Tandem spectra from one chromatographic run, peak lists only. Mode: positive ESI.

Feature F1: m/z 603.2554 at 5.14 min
```
pk 259.0930 23
pk 260.0987 7
pk 261.1080 14
pk 262.1067 3
pk 349.1961 2
pk 365.1345 100
pk 366.1381 19
pk 367.1461 3
pk 367.2032 2
pk 392.0888 2
pk 409.0949 2
pk 462.8849 2
```

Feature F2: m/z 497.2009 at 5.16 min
```
pk 133.1034 6
pk 137.0560 6
pk 175.1078 8
pk 235.1335 9
pk 259.0926 100
pk 260.0959 19
pk 261.1086 82
pk 262.1132 9
pk 317.1367 5
pk 342.9268 5
pk 377.1535 16
pk 437.1783 16
pk 438.1921 5
pk 497.1999 8
```

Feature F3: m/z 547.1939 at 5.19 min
```
pk 105.0333 2
pk 164.9209 2
pk 233.0788 16
pk 261.1077 5
pk 308.9987 2
pk 311.1456 2
pk 337.1041 100
pk 338.1068 25
pk 339.1081 5
```

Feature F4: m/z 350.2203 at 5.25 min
```
pk 109.1020 46
pk 121.1020 16
pk 137.0994 13
pk 155.1055 56
pk 173.1167 70
pk 174.1214 11
pk 211.0633 40
pk 229.0735 20
pk 247.0843 100
pk 275.0812 13
pk 277.2156 27
pk 290.0648 11
pk 295.2225 13
pk 333.1731 16
```

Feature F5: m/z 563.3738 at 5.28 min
```
pk 233.0746 3
pk 235.1255 2
pk 261.1109 2
pk 287.1043 2
pk 321.1108 2
pk 325.1968 3
pk 337.1009 12
pk 351.2094 2
pk 353.2271 9
pk 354.0174 2
pk 366.1387 3
pk 387.2114 2
pk 561.3314 2
pk 563.3741 100
```

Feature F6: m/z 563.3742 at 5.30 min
```
pk 143.0849 6
pk 155.0935 3
pk 218.1065 3
pk 231.1048 4
pk 233.0776 4
pk 250.1215 3
pk 316.1174 3
pk 337.0970 12
pk 351.2136 6
pk 353.2275 12
pk 365.1353 3
pk 371.2304 4
pk 387.1966 4
pk 563.3752 100
```

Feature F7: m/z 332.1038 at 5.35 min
```
pk 105.0337 69
pk 106.0371 8
pk 107.0423 3
pk 128.9826 3
pk 149.0594 100
pk 150.0638 14
pk 193.1213 3
pk 199.0518 3
pk 206.0903 2
pk 216.1155 2
pk 217.1926 2
pk 226.0667 4
pk 246.0099 2
pk 253.2695 2
```

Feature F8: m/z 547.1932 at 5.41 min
```
pk 203.0427 3
pk 233.0768 16
pk 235.1303 3
pk 277.0803 3
pk 324.2081 3
pk 331.2024 4
pk 335.2097 3
pk 337.1035 100
pk 338.1064 19
pk 339.1077 5
pk 394.3624 2
pk 399.0797 2
pk 473.0531 3
pk 545.3096 4
```

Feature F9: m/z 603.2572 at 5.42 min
```
pk 109.0631 5
pk 163.0709 4
pk 221.1368 4
pk 249.1432 4
pk 261.0679 4
pk 261.1109 16
pk 265.1840 3
pk 337.1028 7
pk 365.1375 100
pk 366.1348 23
pk 367.0928 4
pk 367.1431 6
pk 367.2095 4
pk 514.1035 4
```

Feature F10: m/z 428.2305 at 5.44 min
```
pk 211.0622 26
pk 229.0722 40
pk 243.0788 13
pk 247.0827 100
pk 248.0911 12
pk 273.0993 20
pk 287.1098 13
pk 291.0732 17
pk 351.1840 19
pk 369.1944 62
pk 370.1995 15
pk 387.2061 96
pk 388.2026 16
pk 426.1218 11
```

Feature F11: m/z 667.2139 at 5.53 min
```
pk 227.1434 3
pk 335.2148 3
pk 337.1037 50
pk 338.1078 9
pk 353.0987 100
pk 354.1016 20
pk 355.1024 2
pk 549.2348 3
pk 609.2474 6
pk 610.2572 3
```

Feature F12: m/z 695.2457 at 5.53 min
```
pk 243.1051 2
pk 337.1039 5
pk 338.1093 2
pk 353.0974 100
pk 353.2289 2
pk 354.1024 21
pk 355.1021 6
pk 365.1333 99
pk 366.1375 24
```

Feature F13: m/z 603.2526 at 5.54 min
```
pk 149.0613 6
pk 227.1404 20
pk 243.0983 8
pk 261.1111 24
pk 268.1314 5
pk 289.1750 5
pk 293.1695 7
pk 337.1138 6
pk 353.0962 10
pk 354.1002 7
pk 365.1346 100
pk 366.1369 13
pk 419.1724 9
pk 533.1038 6
```

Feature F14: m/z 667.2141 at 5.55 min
```
pk 227.1423 5
pk 337.1036 49
pk 338.1076 10
pk 353.0981 100
pk 354.1011 17
pk 355.1050 4
pk 429.1836 3
pk 549.2298 4
pk 609.2500 9
```

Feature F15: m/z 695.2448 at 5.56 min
```
pk 133.0854 3
pk 315.1909 3
pk 337.1064 8
pk 349.2232 3
pk 353.0975 100
pk 354.1019 20
pk 363.1186 3
pk 364.1963 3
pk 365.1338 98
pk 366.1404 22
pk 367.1453 3
pk 381.0871 3
pk 381.1284 4
pk 382.1193 3
```

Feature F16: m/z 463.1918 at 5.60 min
```
pk 103.0515 5
pk 106.0369 5
pk 149.0610 7
pk 177.0571 8
pk 191.0402 6
pk 233.0794 7
pk 262.1100 6
pk 267.1009 5
pk 273.0235 5
pk 323.1123 7
pk 347.1114 30
pk 348.1098 7
pk 461.2145 8
pk 463.1938 100
```

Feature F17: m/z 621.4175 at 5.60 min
```
pk 119.1031 3
pk 123.0780 5
pk 191.1021 4
pk 223.0927 3
pk 263.1271 4
pk 291.1623 3
pk 305.2083 4
pk 307.1890 4
pk 337.1025 15
pk 353.0958 9
pk 365.1317 4
pk 368.8044 4
pk 369.0781 4
pk 621.4182 100
```

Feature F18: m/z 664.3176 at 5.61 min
```
pk 169.0994 8
pk 209.1315 7
pk 227.1447 17
pk 287.1589 7
pk 337.1037 96
pk 338.1074 13
pk 347.1802 6
pk 349.1907 5
pk 351.2157 5
pk 353.0966 100
pk 354.0968 11
pk 365.1333 5
pk 371.2158 5
pk 555.1833 4
```

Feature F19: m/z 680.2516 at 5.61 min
```
pk 243.0914 2
pk 337.0437 3
pk 337.1045 58
pk 338.1111 6
pk 353.0997 39
pk 354.1009 4
pk 365.1345 100
pk 366.1389 18
pk 367.1110 2
pk 368.1165 3
```

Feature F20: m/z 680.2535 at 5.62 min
```
pk 243.0986 2
pk 335.2227 4
pk 337.1036 58
pk 338.1017 6
pk 347.1811 2
pk 349.2001 3
pk 351.1801 2
pk 353.0986 100
pk 354.1027 12
pk 355.1231 3
pk 365.1349 94
pk 366.1379 25
pk 367.1112 7
pk 367.1322 5
```

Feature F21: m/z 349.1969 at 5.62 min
```
pk 105.0330 33
pk 106.0407 11
pk 121.0285 100
pk 122.0340 8
pk 149.0291 6
pk 149.0600 73
pk 150.0630 9
pk 165.0539 99
pk 166.0569 19
pk 173.1335 7
pk 206.1565 9
pk 215.0236 7
pk 227.1237 6
pk 253.0228 6
```

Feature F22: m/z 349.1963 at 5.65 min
```
pk 91.0558 9
pk 105.0330 31
pk 121.0295 68
pk 122.0315 10
pk 133.0627 8
pk 137.0245 43
pk 147.0293 11
pk 149.0581 100
pk 165.0535 77
pk 166.0604 8
pk 191.1432 8
pk 246.9894 10
pk 295.1895 10
pk 333.2548 9
```

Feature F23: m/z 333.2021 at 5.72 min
```
pk 105.0334 75
pk 106.0360 17
pk 121.0287 4
pk 127.0054 3
pk 131.0352 6
pk 147.0120 5
pk 149.0584 100
pk 162.9872 6
pk 165.0498 7
pk 167.0583 5
pk 181.0053 6
pk 219.0512 5
pk 225.0631 5
pk 237.0631 5
```

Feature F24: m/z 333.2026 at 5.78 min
```
pk 81.0332 2
pk 105.0329 82
pk 105.0705 2
pk 106.0374 7
pk 145.0224 2
pk 149.0590 100
pk 150.0613 11
pk 163.1115 5
pk 165.0428 2
pk 169.0468 2
pk 191.0352 2
pk 197.0094 2
pk 199.1014 3
pk 209.0431 4
```

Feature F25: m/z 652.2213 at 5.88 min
```
pk 335.0869 11
pk 336.0914 3
pk 337.1037 100
pk 338.1070 25
pk 339.1081 3
```

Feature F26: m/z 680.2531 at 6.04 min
```
pk 335.2183 6
pk 336.2179 3
pk 337.1029 87
pk 338.1076 14
pk 339.1092 3
pk 365.1342 100
pk 366.1369 17
pk 367.1434 4
pk 677.4429 4
pk 678.4371 5
```

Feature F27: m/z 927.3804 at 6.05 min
```
pk 105.0678 9
pk 325.2191 10
pk 369.0962 7
pk 486.2554 6
pk 543.7497 5
pk 570.2111 6
pk 661.2396 5
pk 807.3437 9
pk 867.3622 27
pk 868.3486 5
pk 913.5460 5
pk 923.0173 26
pk 924.0102 25
pk 927.3844 100
```

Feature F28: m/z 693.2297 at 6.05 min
```
pk 133.0880 5
pk 134.0873 5
pk 181.0488 6
pk 217.0462 23
pk 337.1051 100
pk 338.1038 22
pk 339.1041 7
pk 365.1314 18
pk 366.1369 10
pk 369.0957 6
pk 379.1068 33
pk 379.2104 5
pk 380.1215 7
pk 473.2130 5
```

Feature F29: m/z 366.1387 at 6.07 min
```
pk 91.0543 3
pk 105.0339 100
pk 106.0356 10
pk 107.0386 4
pk 139.1137 3
pk 149.0597 100
pk 152.9960 13
pk 154.0046 3
pk 162.9795 7
pk 180.9866 4
pk 181.0468 9
pk 182.0566 3
pk 184.0061 3
pk 217.0448 5
```

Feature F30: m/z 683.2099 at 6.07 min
```
pk 217.0466 31
pk 218.0480 5
pk 335.2172 12
pk 337.1031 100
pk 337.2318 4
pk 338.1076 21
pk 339.1053 4
pk 365.1002 7
pk 365.1359 19
pk 366.1024 5
pk 366.1377 12
pk 367.1429 3
pk 369.0952 13
pk 370.0966 6
```

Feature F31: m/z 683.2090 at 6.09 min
```
pk 217.0472 33
pk 335.2189 18
pk 337.1041 100
pk 337.2334 29
pk 338.1063 26
pk 338.2379 7
pk 365.1017 12
pk 365.1360 42
pk 366.1374 54
pk 367.1093 6
pk 367.1457 9
pk 369.0912 34
pk 370.0939 6
pk 437.1956 11
```

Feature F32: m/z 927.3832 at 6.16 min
```
pk 179.0896 2
pk 305.1800 2
pk 365.2068 3
pk 426.2370 2
pk 486.2632 2
pk 685.3273 2
pk 726.3573 2
pk 747.3537 2
pk 807.3370 2
pk 867.3715 13
pk 868.3641 9
pk 923.0124 6
pk 924.0167 4
pk 927.3842 100
```

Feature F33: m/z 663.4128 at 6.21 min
```
pk 247.0837 19
pk 335.2193 38
pk 349.1920 16
pk 349.2332 21
pk 351.1819 43
pk 352.1992 15
pk 353.1998 49
pk 365.1357 25
pk 369.1926 100
pk 370.1956 37
pk 371.2082 46
pk 381.1279 27
pk 387.2050 45
pk 663.4104 22
```

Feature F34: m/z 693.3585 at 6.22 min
```
pk 335.2215 4
pk 337.1031 13
pk 338.1063 3
pk 365.1349 3
pk 381.1288 100
pk 382.1320 21
pk 383.1394 3
```

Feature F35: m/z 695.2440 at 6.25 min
```
pk 335.2156 5
pk 337.1030 12
pk 381.1288 100
pk 382.1329 20
pk 383.1385 3
```

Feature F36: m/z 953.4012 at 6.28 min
```
pk 128.0650 11
pk 189.0453 10
pk 223.1072 10
pk 257.1327 9
pk 311.1210 13
pk 378.6746 11
pk 382.1435 12
pk 639.3152 16
pk 641.3328 14
pk 642.3209 11
pk 754.9433 11
pk 815.2570 10
pk 893.3734 10
pk 953.4097 100
```

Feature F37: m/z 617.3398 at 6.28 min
```
pk 247.0849 51
pk 261.1048 27
pk 287.1125 64
pk 311.1286 29
pk 331.1862 55
pk 335.2151 42
pk 337.1013 30
pk 349.1833 35
pk 351.1940 36
pk 367.1965 40
pk 368.1982 33
pk 369.1942 100
pk 381.1262 51
pk 387.2054 66
```

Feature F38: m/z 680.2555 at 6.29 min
```
pk 335.2238 6
pk 336.2238 4
pk 337.1052 38
pk 338.1086 11
pk 363.1180 4
pk 365.1340 100
pk 365.1899 3
pk 366.0889 2
pk 366.1399 30
pk 367.1411 5
pk 369.1938 3
```

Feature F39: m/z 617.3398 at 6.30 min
```
pk 151.1068 16
pk 229.0734 23
pk 247.0862 42
pk 285.0957 15
pk 287.1144 24
pk 311.1232 27
pk 331.1892 24
pk 337.1027 33
pk 349.1871 31
pk 350.1886 21
pk 351.1877 32
pk 369.1945 100
pk 381.1293 31
pk 387.2050 23
```

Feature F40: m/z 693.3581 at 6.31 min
```
pk 149.0582 2
pk 163.0759 4
pk 278.1767 2
pk 335.2184 12
pk 336.2218 3
pk 337.1017 16
pk 351.1758 3
pk 365.1381 4
pk 379.1100 4
pk 381.1296 100
pk 382.1293 18
pk 383.1368 3
```

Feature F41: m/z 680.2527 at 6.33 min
```
pk 337.1030 45
pk 338.1061 10
pk 365.1354 100
pk 366.1378 21
pk 367.1423 4
```

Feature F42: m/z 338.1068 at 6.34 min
```
pk 105.0331 58
pk 106.0341 25
pk 149.0599 61
pk 169.0524 18
pk 182.9980 15
pk 197.0116 32
pk 215.0206 24
pk 219.0128 14
pk 221.0710 13
pk 223.0258 17
pk 237.0500 16
pk 289.9620 14
pk 336.2678 24
pk 338.1046 100
```

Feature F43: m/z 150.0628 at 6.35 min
```
pk 76.9583 2
pk 77.0100 3
pk 77.0393 24
pk 78.0493 3
pk 95.0516 3
pk 105.0329 100
pk 106.0363 14
pk 107.0452 2
pk 135.1023 2
```

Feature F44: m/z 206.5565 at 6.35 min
```
pk 77.0368 5
pk 98.9756 6
pk 105.0331 100
pk 106.0377 19
pk 108.0674 5
pk 160.9912 46
pk 161.9928 5
pk 164.0403 6
pk 165.9936 10
pk 179.0007 42
pk 184.0029 9
pk 197.0117 55
pk 199.0428 15
pk 202.0116 48
```

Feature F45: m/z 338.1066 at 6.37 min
```
pk 105.0323 100
pk 106.0349 27
pk 107.0362 16
pk 119.0866 14
pk 121.1235 22
pk 149.0561 27
pk 151.0712 16
pk 153.0652 16
pk 186.2221 19
pk 215.0209 24
pk 215.0685 19
pk 219.0134 20
pk 255.1364 15
pk 338.1089 84
```

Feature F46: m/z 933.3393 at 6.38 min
```
pk 469.0453 3
pk 619.2221 100
pk 620.2253 36
pk 621.2256 11
pk 622.2272 2
pk 637.2344 17
pk 638.2341 7
pk 669.3281 5
```

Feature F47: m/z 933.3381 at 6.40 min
```
pk 619.2234 100
pk 620.2241 31
pk 621.2268 11
pk 622.2228 2
pk 637.2346 16
pk 638.2366 6
pk 669.3339 2
```

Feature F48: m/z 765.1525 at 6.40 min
```
pk 337.1001 5
pk 371.0847 3
pk 451.0361 32
pk 452.0402 6
pk 453.0356 2
pk 469.0465 100
pk 470.0504 22
pk 471.0429 6
```

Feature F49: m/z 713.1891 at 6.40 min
```
pk 149.0582 4
pk 285.0632 5
pk 337.1038 7
pk 338.1032 4
pk 371.0781 5
pk 389.0911 7
pk 399.0740 100
pk 400.0768 18
pk 401.0808 5
pk 411.0515 5
pk 417.0837 57
pk 418.0874 14
pk 419.0882 3
pk 420.0572 4
```

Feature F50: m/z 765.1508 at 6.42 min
```
pk 337.1026 4
pk 371.0806 3
pk 389.0910 2
pk 451.0359 44
pk 452.0383 10
pk 453.0336 3
pk 469.0465 100
pk 470.0519 21
pk 471.0484 5
```

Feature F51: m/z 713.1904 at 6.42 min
```
pk 149.0578 2
pk 215.0216 2
pk 285.0620 3
pk 337.1019 5
pk 371.0789 7
pk 389.0877 4
pk 399.0737 100
pk 400.0773 22
pk 401.0802 4
pk 402.0539 3
pk 411.0572 3
pk 417.0844 61
pk 418.0867 12
pk 420.0610 3
```

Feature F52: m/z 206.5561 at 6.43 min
```
pk 93.0047 12
pk 101.0218 12
pk 105.0323 100
pk 106.0396 42
pk 124.9858 12
pk 147.9838 14
pk 160.9945 17
pk 165.9944 11
pk 178.9660 12
pk 178.9982 16
pk 180.0045 13
pk 183.9998 18
pk 197.0127 51
pk 198.0164 19
```

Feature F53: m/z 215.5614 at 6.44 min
```
pk 77.0366 11
pk 103.0227 8
pk 105.0335 100
pk 130.9790 6
pk 160.9901 57
pk 161.0192 5
pk 177.0028 6
pk 179.0018 29
pk 184.0029 22
pk 196.9852 5
pk 197.0121 79
pk 202.0133 53
pk 207.1006 5
pk 211.0288 6
```

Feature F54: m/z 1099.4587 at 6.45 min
```
pk 125.0598 5
pk 337.1073 15
pk 429.1603 6
pk 473.0021 5
pk 486.1863 5
pk 491.0304 61
pk 509.3770 5
pk 567.0237 5
pk 597.2977 5
pk 785.2125 6
pk 786.2493 5
pk 787.9323 6
pk 1039.4534 6
pk 1099.4615 100
```

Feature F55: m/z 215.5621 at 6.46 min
```
pk 96.9566 5
pk 104.9938 5
pk 105.0345 100
pk 106.0421 5
pk 136.9685 5
pk 147.9837 10
pk 160.9902 51
pk 161.9918 5
pk 165.9882 5
pk 179.0005 55
pk 180.0180 7
pk 184.0046 27
pk 197.0089 97
pk 202.0127 22
```

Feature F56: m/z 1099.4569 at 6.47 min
```
pk 223.1297 4
pk 337.1025 22
pk 338.1044 6
pk 391.0551 4
pk 473.0130 11
pk 474.1951 4
pk 491.0245 39
pk 492.0248 5
pk 493.0251 6
pk 547.6230 4
pk 606.0564 4
pk 766.9675 5
pk 1018.4373 4
pk 1099.4547 100
```

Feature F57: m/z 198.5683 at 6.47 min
```
pk 82.9726 7
pk 105.0346 72
pk 106.0364 15
pk 136.0421 7
pk 163.0232 14
pk 164.0255 12
pk 173.0212 8
pk 175.0210 11
pk 177.0610 8
pk 181.0331 100
pk 183.0267 6
pk 188.9860 7
pk 189.0427 7
pk 197.0122 6
```

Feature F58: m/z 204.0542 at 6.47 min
```
pk 77.0402 11
pk 105.0334 100
pk 110.9492 6
pk 147.9824 10
pk 149.0764 6
pk 160.9896 40
pk 165.9908 18
pk 179.0007 36
pk 184.0032 22
pk 185.0015 6
pk 197.0100 38
pk 197.9834 7
pk 201.0445 7
pk 202.0146 31
```

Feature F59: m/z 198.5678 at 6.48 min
```
pk 77.0098 7
pk 77.0397 11
pk 79.0517 8
pk 105.0339 100
pk 106.0351 13
pk 119.0350 22
pk 126.9472 8
pk 131.0230 8
pk 163.0265 21
pk 173.0161 22
pk 179.0454 8
pk 181.0338 59
pk 182.0375 20
pk 183.0350 9
```

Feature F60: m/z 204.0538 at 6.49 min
```
pk 77.0414 14
pk 105.0332 100
pk 106.0235 8
pk 117.0010 16
pk 119.0831 7
pk 140.9580 10
pk 160.9921 50
pk 165.9899 7
pk 178.9998 49
pk 184.0030 10
pk 193.0407 7
pk 196.9513 10
pk 197.0128 85
pk 202.0101 18
```

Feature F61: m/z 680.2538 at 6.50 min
```
pk 243.0983 2
pk 337.1036 50
pk 338.1049 13
pk 363.1216 3
pk 365.1340 100
pk 366.1382 22
pk 367.1434 3
pk 367.2423 3
```

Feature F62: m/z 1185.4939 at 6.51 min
```
pk 83.0613 3
pk 337.1000 15
pk 366.7262 4
pk 504.2769 3
pk 555.8503 3
pk 665.3906 3
pk 695.1244 3
pk 869.0815 3
pk 869.3594 3
pk 1125.4602 3
pk 1142.7888 3
pk 1181.5074 3
pk 1183.5546 3
pk 1185.4882 100
```

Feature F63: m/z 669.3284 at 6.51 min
```
pk 149.0587 5
pk 167.0664 6
pk 334.0982 4
pk 337.1073 15
pk 338.1062 13
pk 353.0768 47
pk 354.0793 13
pk 355.2140 40
pk 356.2246 9
pk 373.2244 100
pk 374.2295 24
pk 391.2344 45
pk 392.2358 10
pk 669.3328 30
```

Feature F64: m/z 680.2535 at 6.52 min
```
pk 337.1035 59
pk 338.1066 11
pk 363.1182 4
pk 365.1340 100
pk 366.1385 22
pk 367.1424 3
pk 367.2486 2
```

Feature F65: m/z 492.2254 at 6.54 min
```
pk 105.0341 9
pk 149.0595 33
pk 150.0600 2
pk 267.0504 2
pk 285.0623 3
pk 334.0952 100
pk 335.0985 19
pk 371.0760 7
pk 389.0872 4
pk 459.1253 2
pk 475.1067 17
pk 476.1069 5
pk 489.3391 25
pk 490.3395 11
```

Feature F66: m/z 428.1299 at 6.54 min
```
pk 105.0332 22
pk 145.0205 7
pk 149.0589 27
pk 245.0293 8
pk 247.0770 6
pk 249.0438 12
pk 257.0739 7
pk 263.0393 18
pk 263.0984 5
pk 271.0709 100
pk 271.1073 6
pk 285.0624 24
pk 289.0630 11
pk 355.0916 8
```

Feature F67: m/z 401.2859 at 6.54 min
```
pk 105.0345 3
pk 117.0751 3
pk 149.0589 16
pk 160.9835 4
pk 179.0026 4
pk 195.0577 3
pk 197.0051 2
pk 198.0148 2
pk 215.0215 12
pk 257.0677 2
pk 267.0523 4
pk 285.0647 2
pk 383.0825 2
pk 401.2867 100
```

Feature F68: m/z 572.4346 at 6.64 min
```
pk 85.1005 4
pk 147.0798 8
pk 173.1379 4
pk 261.1071 55
pk 262.1132 5
pk 279.1454 4
pk 337.1029 100
pk 338.1050 23
pk 339.1094 6
pk 339.2462 6
pk 340.1179 5
pk 341.2740 4
pk 358.2496 6
pk 365.1305 11
```

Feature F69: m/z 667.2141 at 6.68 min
```
pk 233.0793 3
pk 337.1038 100
pk 338.1054 20
pk 339.1116 3
pk 351.1192 98
pk 352.1244 17
pk 353.1256 4
pk 665.4521 4
```

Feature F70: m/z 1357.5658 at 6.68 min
```
pk 337.1028 29
pk 338.1093 7
pk 365.1528 7
pk 415.2274 7
pk 566.1058 6
pk 795.4212 6
pk 855.4313 6
pk 933.4236 7
pk 1007.0303 9
pk 1069.6768 7
pk 1124.8802 7
pk 1219.5427 6
pk 1354.6232 10
pk 1357.5660 100
```

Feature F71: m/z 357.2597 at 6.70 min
```
pk 91.0591 8
pk 105.0343 38
pk 149.0589 29
pk 161.0032 10
pk 163.0738 18
pk 175.1134 7
pk 191.0986 8
pk 243.0697 7
pk 251.0542 10
pk 297.2057 7
pk 317.1233 8
pk 325.1813 8
pk 355.2844 9
pk 357.2597 100
```

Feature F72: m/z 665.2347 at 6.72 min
```
pk 337.1035 61
pk 338.1063 14
pk 339.1088 2
pk 351.1192 100
pk 352.1214 18
pk 353.1202 3
```

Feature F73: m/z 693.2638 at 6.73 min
```
pk 133.0827 3
pk 177.1110 3
pk 243.0954 3
pk 255.1590 3
pk 277.2061 3
pk 291.2297 3
pk 337.1039 5
pk 351.1188 65
pk 352.1217 12
pk 353.1205 3
pk 365.1340 100
pk 366.1353 23
pk 367.1076 3
pk 367.1399 5
```

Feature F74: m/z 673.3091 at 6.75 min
```
pk 133.0783 3
pk 149.0586 6
pk 163.0745 10
pk 177.1094 3
pk 233.0478 2
pk 289.1132 7
pk 345.1801 100
pk 346.1797 20
pk 347.1843 2
pk 351.1178 24
pk 363.2475 3
pk 365.1365 5
pk 595.0196 2
pk 652.3731 3
```

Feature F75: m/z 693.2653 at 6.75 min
```
pk 87.0435 5
pk 117.0907 4
pk 124.0791 5
pk 133.0829 10
pk 248.2115 4
pk 337.1023 7
pk 351.1192 65
pk 352.1193 14
pk 353.1928 3
pk 353.2159 4
pk 365.1351 100
pk 366.1366 21
pk 367.1429 9
pk 400.2015 4
```

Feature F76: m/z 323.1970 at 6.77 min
```
pk 90.9931 4
pk 109.0028 32
pk 109.1006 6
pk 136.9991 100
pk 137.1012 5
pk 151.1075 5
pk 155.0108 22
pk 167.0199 5
pk 170.0720 5
pk 173.1268 4
pk 195.1020 7
pk 207.0351 5
pk 267.0127 4
pk 267.0948 4
```

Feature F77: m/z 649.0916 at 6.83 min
```
pk 133.0869 9
pk 166.0887 3
pk 177.1109 8
pk 221.1373 3
pk 247.2042 3
pk 291.2307 5
pk 337.1031 100
pk 338.1059 15
pk 365.1352 14
pk 366.1386 3
pk 407.2013 3
```

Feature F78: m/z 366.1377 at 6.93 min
```
pk 105.0349 46
pk 106.0672 9
pk 119.0909 8
pk 135.1160 8
pk 160.9883 9
pk 206.0921 10
pk 212.9446 10
pk 216.0275 9
pk 223.1342 8
pk 243.0942 9
pk 305.1185 11
pk 317.1368 9
pk 335.2231 8
pk 366.1373 100
```

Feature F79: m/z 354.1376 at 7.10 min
```
pk 105.0333 100
pk 106.0372 9
pk 145.0633 3
pk 163.0750 52
pk 164.0784 5
pk 199.0431 15
pk 239.0751 3
pk 263.0892 3
pk 281.1008 7
pk 303.0698 12
pk 325.0903 6
pk 341.0858 4
pk 343.1003 9
pk 344.0999 3
```

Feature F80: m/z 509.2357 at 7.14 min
```
pk 105.0329 30
pk 163.0749 51
pk 164.0793 8
pk 209.0633 3
pk 240.0883 3
pk 301.1086 31
pk 362.1265 100
pk 363.1294 12
pk 381.0993 9
pk 399.1101 22
pk 400.1156 4
pk 503.1360 64
pk 504.1397 23
pk 507.3029 4
```

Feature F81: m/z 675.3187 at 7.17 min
```
pk 149.0593 5
pk 163.0752 29
pk 333.1711 20
pk 335.2152 5
pk 337.1021 15
pk 351.1831 55
pk 352.1861 12
pk 353.2187 7
pk 365.1330 70
pk 369.1930 100
pk 370.1954 15
pk 381.1077 8
pk 553.2780 6
pk 675.3182 57
```

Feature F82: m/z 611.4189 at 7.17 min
```
pk 121.0640 3
pk 133.0851 3
pk 163.0746 3
pk 317.2064 100
pk 318.2096 16
pk 319.2086 4
pk 335.2039 16
pk 336.2075 6
pk 337.2123 2
pk 353.2149 41
pk 354.2164 10
pk 355.2146 6
pk 365.1359 5
pk 611.4120 26
```

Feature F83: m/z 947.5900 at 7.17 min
```
pk 133.0852 6
pk 175.0963 4
pk 177.1098 4
pk 221.1349 2
pk 291.2340 4
pk 335.2533 2
pk 339.1897 2
pk 365.1308 3
pk 627.4174 2
pk 650.3700 3
pk 943.6382 8
pk 944.6010 4
pk 945.6498 3
pk 947.5904 100
```

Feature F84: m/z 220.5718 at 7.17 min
```
pk 105.0333 100
pk 106.0323 4
pk 153.0045 4
pk 160.9895 15
pk 163.0763 7
pk 178.9996 28
pk 179.9996 6
pk 184.0017 4
pk 197.0138 29
pk 198.0109 5
pk 199.0429 4
pk 202.0138 15
pk 215.0223 100
pk 216.0265 14
```

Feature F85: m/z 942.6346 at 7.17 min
```
pk 89.0583 15
pk 133.0854 58
pk 175.0959 18
pk 177.1108 33
pk 247.2053 15
pk 273.2160 19
pk 291.2329 19
pk 612.4116 30
pk 613.4146 20
pk 614.4166 14
pk 627.3896 30
pk 628.3975 21
pk 649.3777 22
pk 942.6348 100
```

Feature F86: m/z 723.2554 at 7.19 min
```
pk 133.0845 3
pk 247.2057 3
pk 291.2310 3
pk 365.1334 7
pk 381.1093 100
pk 382.1143 20
pk 383.1097 12
pk 384.1110 2
pk 675.3146 3
pk 720.4115 2
pk 721.4404 3
```

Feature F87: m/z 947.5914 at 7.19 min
```
pk 134.0901 5
pk 177.1140 4
pk 292.2310 5
pk 352.1866 4
pk 357.2031 4
pk 365.1353 11
pk 587.2767 3
pk 631.4186 3
pk 645.2911 3
pk 649.3875 6
pk 885.8464 4
pk 943.6475 8
pk 944.6366 5
pk 947.5912 100
```

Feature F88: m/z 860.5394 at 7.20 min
```
pk 89.0593 7
pk 163.0724 4
pk 365.1235 4
pk 373.1804 3
pk 516.1735 3
pk 517.3868 6
pk 565.2111 3
pk 675.3376 3
pk 693.7903 3
pk 705.4124 3
pk 856.5917 3
pk 857.5195 4
pk 857.6078 3
pk 860.5430 100
```

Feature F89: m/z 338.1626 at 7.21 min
```
pk 105.0326 100
pk 106.0390 20
pk 160.9890 13
pk 163.0759 41
pk 197.0093 18
pk 215.0198 56
pk 216.0231 15
pk 263.0939 15
pk 273.1352 13
pk 281.1048 18
pk 285.0987 12
pk 295.0851 14
pk 313.0985 17
pk 333.1648 19
```

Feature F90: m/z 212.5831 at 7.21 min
```
pk 83.0507 5
pk 95.0191 9
pk 105.0335 55
pk 106.0363 6
pk 149.0620 7
pk 163.0252 13
pk 164.0197 7
pk 173.0179 7
pk 181.0318 8
pk 182.0347 5
pk 197.0166 6
pk 199.0451 100
pk 200.0442 24
pk 201.0406 21
```

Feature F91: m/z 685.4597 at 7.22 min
```
pk 133.0857 38
pk 163.0745 24
pk 165.0893 22
pk 177.1104 20
pk 221.1378 19
pk 261.2182 29
pk 265.1706 17
pk 305.2508 26
pk 341.2632 32
pk 345.2419 30
pk 365.1376 47
pk 366.1374 33
pk 683.3362 22
pk 683.4310 100
```

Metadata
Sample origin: Homo sapiens
Instrument: maXis
Study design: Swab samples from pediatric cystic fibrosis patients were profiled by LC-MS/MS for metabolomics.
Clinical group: pediatric cystic fibrosis
Method: maXis LC-MS/MS
Dataset: Pediatric CF samples
